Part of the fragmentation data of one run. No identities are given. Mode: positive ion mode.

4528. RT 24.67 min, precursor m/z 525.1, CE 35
#MZ	RA
347.1	58
348.1	72
349.1	100

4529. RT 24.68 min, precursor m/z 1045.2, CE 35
#MZ	RA
553.3	20
685.4	100

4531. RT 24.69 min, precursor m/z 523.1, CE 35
#MZ	RA
347.1	100

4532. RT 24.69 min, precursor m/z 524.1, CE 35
#MZ	RA
347.2	46
348.1	100

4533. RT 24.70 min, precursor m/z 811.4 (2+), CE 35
#MZ	RA
666.4	16
680.4	65
722.8	15
736.7	100
737.4	35
788.4	23
793.6	13
1066.5	8
1164.6	11
1165.6	21

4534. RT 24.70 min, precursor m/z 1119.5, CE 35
#MZ	RA
483.0	12
545.3	100
677.4	68
756.4	25
795.3	26
905.6	16
942.1	55
943.1	40
1041.1	39

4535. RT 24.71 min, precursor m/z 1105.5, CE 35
#MZ	RA
649.6	25
667.2	27
668.4	100
785.0	51
863.8	66
896.4	42
1046.7	37
1047.6	12
1075.5	32
1087.9	23

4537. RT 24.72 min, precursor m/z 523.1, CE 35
#MZ	RA
347.1	100

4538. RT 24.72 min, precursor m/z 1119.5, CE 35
#MZ	RA
746.0	58
786.3	13
830.2	8
955.9	18
957.3	17
1012.3	9
1060.8	11
1068.8	10
1082.9	58
1098.4	100

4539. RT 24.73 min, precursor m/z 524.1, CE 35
#MZ	RA
347.2	61
348.1	100

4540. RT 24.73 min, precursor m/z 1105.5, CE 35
#MZ	RA
412.2	18
525.2	22
634.6	30
641.4	32
722.0	11
748.5	37
878.1	18
973.6	58
1047.8	48
1087.8	100

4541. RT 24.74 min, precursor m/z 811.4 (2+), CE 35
#MZ	RA
666.4	10
680.6	44
722.9	10
728.0	5
736.9	100
788.3	11
793.6	7
1164.5	6
1165.5	14
1222.5	6

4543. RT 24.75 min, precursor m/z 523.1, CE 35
#MZ	RA
347.1	100

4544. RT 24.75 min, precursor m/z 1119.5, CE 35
#MZ	RA
631.2	100
766.6	28
1101.5	17

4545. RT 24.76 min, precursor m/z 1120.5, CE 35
#MZ	RA
658.1	47
704.4	100
935.2	18
965.6	68
1027.2	26
1076.7	63

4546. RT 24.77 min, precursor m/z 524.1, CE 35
#MZ	RA
347.1	49
348.1	100

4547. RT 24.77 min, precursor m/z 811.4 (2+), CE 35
#MZ	RA
666.2	11
680.2	44
680.9	11
722.9	13
736.9	100
788.4	21
793.7	8
1164.6	10
1165.6	14
1222.6	8

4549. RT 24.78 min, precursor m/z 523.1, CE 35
#MZ	RA
347.1	100

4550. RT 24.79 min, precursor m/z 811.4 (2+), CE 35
#MZ	RA
666.3	13
679.8	7
680.5	40
723.0	11
736.9	100
788.3	12
789.0	8
793.9	7
1165.5	14
1222.5	7

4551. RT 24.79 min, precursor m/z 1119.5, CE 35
#MZ	RA
1026.6	66
1069.3	29
1091.7	100

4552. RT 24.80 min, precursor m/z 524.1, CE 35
#MZ	RA
347.2	80
348.1	100

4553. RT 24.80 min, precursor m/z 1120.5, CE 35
#MZ	RA
737.7	95
990.1	53
995.0	16
1019.7	100
1077.9	67
1093.6	44
1111.7	77

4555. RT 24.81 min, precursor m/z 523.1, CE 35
#MZ	RA
347.1	100

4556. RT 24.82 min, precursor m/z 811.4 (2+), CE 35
#MZ	RA
666.4	17
680.2	61
681.0	13
722.9	18
736.7	100
737.4	29
788.3	23
1066.4	9
1164.7	12
1165.5	17

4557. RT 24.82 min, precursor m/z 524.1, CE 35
#MZ	RA
347.1	100
348.1	80

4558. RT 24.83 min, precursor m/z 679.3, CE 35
#MZ	RA
401.2	6
464.3	19
490.2	16
508.1	8
522.1	33
603.2	5
611.2	6
629.1	13
643.2	9
647.1	100

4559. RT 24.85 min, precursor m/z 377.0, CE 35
#MZ	RA
308.0	33
309.0	100

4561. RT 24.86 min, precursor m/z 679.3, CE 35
#MZ	RA
401.2	4
464.1	14
490.2	16
508.0	7
522.1	33
603.2	5
611.3	6
629.2	12
643.1	8
647.2	100

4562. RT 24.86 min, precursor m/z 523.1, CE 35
#MZ	RA
347.1	100

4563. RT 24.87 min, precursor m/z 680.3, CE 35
#MZ	RA
465.2	15
491.2	14
509.1	7
522.2	9
523.3	25
612.1	7
630.3	14
644.1	9
647.6	12
648.2	100

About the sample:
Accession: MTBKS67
